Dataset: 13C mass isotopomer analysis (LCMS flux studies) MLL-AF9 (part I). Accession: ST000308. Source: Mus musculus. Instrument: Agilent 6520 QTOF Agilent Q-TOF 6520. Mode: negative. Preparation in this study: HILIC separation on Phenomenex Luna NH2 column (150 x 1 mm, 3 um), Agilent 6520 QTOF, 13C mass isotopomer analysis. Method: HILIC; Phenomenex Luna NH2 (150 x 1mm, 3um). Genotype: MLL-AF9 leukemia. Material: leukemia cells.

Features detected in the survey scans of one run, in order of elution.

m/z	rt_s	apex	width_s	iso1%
337.231	203	1.2e3	13	-
260.068	203	1.2e3	30	-
242.077	204	2.8e3	32	-
490.320	204	2.1e3	15	-
274.053	204	1.5e3	36	-
512.307	205	3.9e3	15	49
167.037	205	2.5e3	15	-
661.542	205	1.7e3	14	-
780.542	205	1.5e3	12	-
834.588	205	1.2e3	10	60
535.305	205	1.2e3	11	-
401.319	206	4.3e3	27	-
256.058	206	4.2e3	52	-
756.525	206	1.7e3	36	-
557.289	206	1.4e3	17	-
816.553	206	1.2e3	18	-
846.628	207	4.7e3	49	-
782.535	207	2.5e3	42	-
474.387	207	2.4e3	27	-
452.336	207	2.3e3	19	-
819.625	207	2.3e3	22	-
711.509	207	1.7e3	20	-
258.064	208	3.2e3	21	-
733.521	208	3.1e3	23	63
447.133	208	1.8e3	12	-
245.041	208	1.6e3	14	-
840.531	208	1.4e3	17	-
849.637	208	1.4e3	26	-
181.061	208	1.3e3	42	-
715.478	209	2.6e3	20	-
452.342	209	2.3e3	14	-
533.288	209	2.1e3	15	-
710.509	209	1.7e3	21	-
688.611	209	1.7e3	32	-
662.483	209	1.7e3	20	-
445.135	209	1.7e3	7	-
729.557	209	1.6e3	46	-
808.542	209	1.3e3	26	60
712.614	209	1.2e3	6	-
888.550	210	1.7e3	22	-
